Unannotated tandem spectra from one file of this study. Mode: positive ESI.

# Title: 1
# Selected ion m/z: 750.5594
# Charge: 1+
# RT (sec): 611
M/Z & Abund [%] \\
66.047 & 1 \\
88.112 & 100 \\
102.128 & 2 \\
152.067 & 1 \\
161.986 & 1 \\
163.987 & 1 \\
366.237 & 2 \\
628.181 & 2 \\

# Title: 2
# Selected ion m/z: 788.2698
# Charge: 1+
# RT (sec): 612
M/Z & Abund [%] \\
87.922 & 3 \\
140.143 & 3 \\
237.079 & 100 \\
263.215 & 4 \\
311.095 & 4 \\
385.963 & 3 \\
522.381 & 3 \\
648.939 & 4 \\

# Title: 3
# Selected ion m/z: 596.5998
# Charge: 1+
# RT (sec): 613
M/Z & Abund [%] \\
73.896 & 4 \\
108.012 & 4 \\
162.139 & 4 \\
212.126 & 5 \\
253.954 & 5 \\
311.293 & 7 \\
312.326 & 16 \\
444.270 & 5 \\
596.598 & 100 \\

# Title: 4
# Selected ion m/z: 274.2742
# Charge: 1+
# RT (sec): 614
M/Z & Abund [%] \\
91.367 & 2 \\
274.274 & 100 \\

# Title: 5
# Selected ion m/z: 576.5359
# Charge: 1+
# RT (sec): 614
M/Z & Abund [%] \\
255.149 & 79 \\
393.335 & 100 \\
395.829 & 83 \\
469.991 & 82 \\

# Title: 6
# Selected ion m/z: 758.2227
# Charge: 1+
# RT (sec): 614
M/Z & Abund [%] \\
73.047 & 15 \\
91.058 & 5 \\
149.045 & 21 \\
167.056 & 12 \\
221.084 & 11 \\
223.064 & 1 \\
225.043 & 13 \\
239.095 & 23 \\
281.051 & 20 \\
285.010 & 5 \\
295.104 & 2 \\
299.062 & 100 \\
326.968 & 2 \\
341.018 & 9 \\
341.107 & 2 \\
344.976 & 9 \\
355.070 & 28 \\
359.029 & 46 \\
400.984 & 1 \\
415.036 & 32 \\
429.090 & 22 \\
503.108 & 12 \\

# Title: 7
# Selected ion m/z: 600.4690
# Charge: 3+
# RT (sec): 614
M/Z & Abund [%] \\
133.086 & 15 \\
158.353 & 2 \\
164.406 & 2 \\
164.930 & 2 \\
175.066 & 2 \\
177.112 & 9 \\
187.273 & 2 \\
188.646 & 2 \\
214.383 & 2 \\
284.889 & 6 \\
368.828 & 2 \\
386.838 & 30 \\
398.954 & 2 \\
404.848 & 100 \\
415.254 & 33 \\
502.819 & 3 \\
541.456 & 3 \\
585.237 & 3 \\
600.471 & 3 \\
923.518 & 3 \\
1006.881 & 3 \\
1268.179 & 3 \\

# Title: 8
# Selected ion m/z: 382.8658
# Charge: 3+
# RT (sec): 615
M/Z & Abund [%] \\
142.948 & 9 \\
164.930 & 65 \\
244.896 & 6 \\
262.907 & 19 \\
266.878 & 43 \\
284.889 & 100 \\
346.844 & 3 \\
364.855 & 7 \\
382.866 & 3 \\

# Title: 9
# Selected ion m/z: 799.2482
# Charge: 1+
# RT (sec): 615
M/Z & Abund [%] \\
59.061 & 100 \\
72.092 & 1 \\
87.918 & 1 \\
320.794 & 1 \\

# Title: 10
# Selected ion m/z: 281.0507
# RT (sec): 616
M/Z & Abund [%] \\
73.046 & 1 \\
111.890 & 1 \\
126.150 & 1 \\
134.903 & 1 \\
135.078 & 1 \\
135.097 & 1 \\
149.021 & 1 \\
150.026 & 2 \\
151.027 & 1 \\
221.084 & 11 \\
239.094 & 23 \\
265.018 & 7 \\
266.999 & 6 \\
281.051 & 100 \\

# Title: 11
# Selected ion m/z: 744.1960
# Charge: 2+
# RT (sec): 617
M/Z & Abund [%] \\
165.348 & 8 \\
182.512 & 9 \\
284.041 & 7 \\
303.856 & 7 \\
530.741 & 36 \\
548.751 & 100 \\

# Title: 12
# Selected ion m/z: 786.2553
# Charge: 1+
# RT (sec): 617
M/Z & Abund [%] \\
140.845 & 78 \\
355.409 & 77 \\
417.761 & 74 \\
501.015 & 74 \\
547.031 & 89 \\
550.573 & 100 \\
654.111 & 73 \\

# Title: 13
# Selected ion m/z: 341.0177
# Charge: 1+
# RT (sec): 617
M/Z & Abund [%] \\
71.086 & 1 \\
73.047 & 55 \\
91.057 & 22 \\
281.051 & 22 \\
299.062 & 100 \\
324.986 & 17 \\
341.017 & 29 \\

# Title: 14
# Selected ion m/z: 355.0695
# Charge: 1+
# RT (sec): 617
M/Z & Abund [%] \\
50.964 & 2 \\
73.047 & 59 \\
91.057 & 35 \\
103.075 & 47 \\
104.078 & 10 \\
157.201 & 3 \\
256.891 & 5 \\
266.998 & 4 \\
274.901 & 5 \\
285.010 & 68 \\
327.050 & 3 \\
355.070 & 100 \\

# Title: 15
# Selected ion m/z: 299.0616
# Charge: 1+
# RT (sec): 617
M/Z & Abund [%] \\
66.491 & 1 \\
85.764 & 1 \\
93.888 & 1 \\
114.604 & 1 \\
146.206 & 1 \\
148.315 & 1 \\
281.051 & 23 \\
299.062 & 100 \\

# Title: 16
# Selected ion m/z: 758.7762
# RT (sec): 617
M/Z & Abund [%] \\
73.047 & 21 \\
149.045 & 29 \\
167.055 & 14 \\
221.084 & 17 \\
225.043 & 17 \\
239.095 & 26 \\
281.051 & 30 \\
282.051 & 7 \\
299.062 & 100 \\
300.062 & 24 \\
341.017 & 16 \\
344.976 & 7 \\
355.070 & 30 \\
356.070 & 10 \\
359.028 & 43 \\
360.028 & 14 \\
415.036 & 29 \\
416.037 & 12 \\
429.089 & 21 \\
430.089 & 9 \\
503.107 & 11 \\
504.108 & 6 \\

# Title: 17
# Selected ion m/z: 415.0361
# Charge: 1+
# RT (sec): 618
M/Z & Abund [%] \\
56.983 & 2 \\
73.047 & 52 \\
91.057 & 20 \\
119.086 & 100 \\
120.966 & 5 \\
323.288 & 3 \\
326.965 & 14 \\
344.977 & 86 \\
355.070 & 6 \\
408.240 & 3 \\
415.037 & 88 \\

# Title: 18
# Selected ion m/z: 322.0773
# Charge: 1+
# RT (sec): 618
M/Z & Abund [%] \\
281.051 & 22 \\
299.062 & 100 \\

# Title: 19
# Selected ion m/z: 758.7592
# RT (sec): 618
M/Z & Abund [%] \\
73.047 & 22 \\
149.045 & 29 \\
167.055 & 12 \\
221.084 & 17 \\
225.043 & 15 \\
239.095 & 25 \\
281.051 & 33 \\
282.051 & 7 \\
285.009 & 6 \\
299.062 & 100 \\
300.062 & 20 \\
341.017 & 17 \\
344.976 & 8 \\
355.070 & 28 \\
356.070 & 8 \\
359.028 & 44 \\
360.029 & 10 \\
415.036 & 29 \\
416.037 & 11 \\
429.089 & 22 \\
430.089 & 9 \\
503.108 & 12 \\

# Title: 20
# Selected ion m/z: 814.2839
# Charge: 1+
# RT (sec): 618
M/Z & Abund [%] \\
62.095 & 3 \\
74.097 & 100 \\
110.122 & 4 \\
115.124 & 4 \\
207.996 & 4 \\
269.187 & 4 \\
474.178 & 5 \\
638.101 & 5 \\

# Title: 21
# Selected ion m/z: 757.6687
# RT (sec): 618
M/Z & Abund [%] \\
73.047 & 15 \\
91.057 & 5 \\
147.065 & 2 \\
149.045 & 24 \\
167.055 & 10 \\
221.084 & 15 \\
223.063 & 2 \\
225.043 & 15 \\
239.095 & 23 \\
281.051 & 30 \\
285.010 & 5 \\
295.103 & 4 \\
299.062 & 100 \\
326.965 & 2 \\
341.018 & 15 \\
344.976 & 6 \\
355.070 & 31 \\
359.028 & 44 \\
415.037 & 33 \\
429.089 & 25 \\
475.004 & 2 \\
503.107 & 15 \\

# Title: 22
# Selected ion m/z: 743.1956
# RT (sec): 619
M/Z & Abund [%] \\
73.057 & 13 \\
87.925 & 13 \\
91.970 & 14 \\
112.993 & 15 \\
226.125 & 14 \\
322.378 & 15 \\
528.778 & 100 \\
546.788 & 24 \\
591.193 & 15 \\

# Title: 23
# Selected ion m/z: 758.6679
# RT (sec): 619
M/Z & Abund [%] \\
73.047 & 17 \\
91.057 & 6 \\
149.045 & 24 \\
167.055 & 14 \\
221.084 & 13 \\
225.043 & 15 \\
239.095 & 25 \\
281.051 & 24 \\
285.009 & 5 \\
299.062 & 100 \\
300.062 & 16 \\
341.017 & 13 \\
344.976 & 6 \\
355.070 & 28 \\
356.070 & 7 \\
359.028 & 43 \\
360.028 & 9 \\
415.036 & 27 \\
416.037 & 8 \\
429.089 & 21 \\
430.089 & 7 \\
503.107 & 11 \\

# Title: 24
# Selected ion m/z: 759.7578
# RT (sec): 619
M/Z & Abund [%] \\
73.047 & 21 \\
149.045 & 28 \\
167.055 & 14 \\
221.084 & 15 \\
225.043 & 17 \\
239.095 & 27 \\
281.051 & 27 \\
282.051 & 14 \\
299.062 & 100 \\
300.062 & 49 \\
301.059 & 24 \\
341.017 & 13 \\
355.070 & 24 \\
356.070 & 19 \\
359.028 & 37 \\
360.029 & 27 \\
361.026 & 14 \\
415.037 & 23 \\
416.037 & 23 \\
417.035 & 14 \\
429.089 & 17 \\
430.089 & 20 \\

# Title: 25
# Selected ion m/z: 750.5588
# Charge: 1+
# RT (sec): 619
M/Z & Abund [%] \\
88.112 & 100 \\
120.840 & 1 \\
201.921 & 1 \\
245.877 & 2 \\
559.746 & 1 \\
652.680 & 2 \\

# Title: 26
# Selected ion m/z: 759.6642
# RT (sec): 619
M/Z & Abund [%] \\
73.047 & 28 \\
149.045 & 34 \\
167.055 & 16 \\
221.084 & 18 \\
225.043 & 18 \\
239.095 & 28 \\
281.051 & 29 \\
282.051 & 16 \\
299.062 & 100 \\
300.062 & 52 \\
301.059 & 23 \\
341.018 & 14 \\
355.070 & 26 \\
356.070 & 20 \\
359.028 & 40 \\
360.029 & 29 \\
361.026 & 15 \\
415.037 & 22 \\
416.037 & 21 \\
417.035 & 12 \\
429.089 & 17 \\
430.089 & 18 \\

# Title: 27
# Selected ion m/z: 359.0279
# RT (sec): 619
M/Z & Abund [%] \\
152.180 & 5 \\
155.150 & 4 \\
177.088 & 84 \\
184.999 & 4 \\
192.105 & 5 \\
207.099 & 100 \\
210.191 & 4 \\
283.151 & 8 \\
299.064 & 6 \\
341.017 & 18 \\
346.131 & 5 \\
359.028 & 79 \\

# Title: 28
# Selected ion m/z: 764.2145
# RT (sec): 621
M/Z & Abund [%] \\
72.956 & 5 \\
91.057 & 4 \\
102.128 & 100 \\
300.062 & 8 \\
301.059 & 21 \\
302.059 & 6 \\
303.059 & 6 \\
352.661 & 4 \\
359.069 & 4 \\
361.024 & 4 \\
419.034 & 4 \\
433.086 & 6 \\
546.826 & 4 \\

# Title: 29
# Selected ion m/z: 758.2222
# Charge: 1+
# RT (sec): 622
M/Z & Abund [%] \\
73.047 & 13 \\
91.057 & 6 \\
149.045 & 20 \\
167.055 & 17 \\
221.084 & 11 \\
223.064 & 2 \\
225.043 & 15 \\
227.022 & 1 \\
239.095 & 25 \\
281.051 & 19 \\
285.010 & 5 \\
295.102 & 3 \\
299.062 & 100 \\
341.017 & 11 \\
341.108 & 1 \\
344.977 & 7 \\
355.070 & 27 \\
359.028 & 47 \\
415.037 & 31 \\
429.089 & 24 \\
475.003 & 1 \\
503.108 & 13 \\

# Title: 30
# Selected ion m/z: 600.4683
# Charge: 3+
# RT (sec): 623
M/Z & Abund [%] \\
127.299 & 2 \\
133.086 & 16 \\
139.023 & 2 \\
164.930 & 3 \\
177.112 & 6 \\
246.008 & 2 \\
284.890 & 3 \\
319.930 & 3 \\
349.649 & 2 \\
362.564 & 2 \\
368.829 & 3 \\
386.837 & 35 \\
404.848 & 100 \\
404.896 & 5 \\
415.254 & 39 \\
552.975 & 3 \\
674.398 & 3 \\
735.319 & 4 \\
1323.865 & 4 \\

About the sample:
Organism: Homo sapiens
MS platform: Thermo Q Exactive Orbitrap
Preparation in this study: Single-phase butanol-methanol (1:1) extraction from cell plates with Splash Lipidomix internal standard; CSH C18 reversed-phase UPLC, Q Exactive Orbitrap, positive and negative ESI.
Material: LNCaP AI cells
Method: positive polarity, reversed-phase C18
Extract: butanol-methanol (1:1)
Sample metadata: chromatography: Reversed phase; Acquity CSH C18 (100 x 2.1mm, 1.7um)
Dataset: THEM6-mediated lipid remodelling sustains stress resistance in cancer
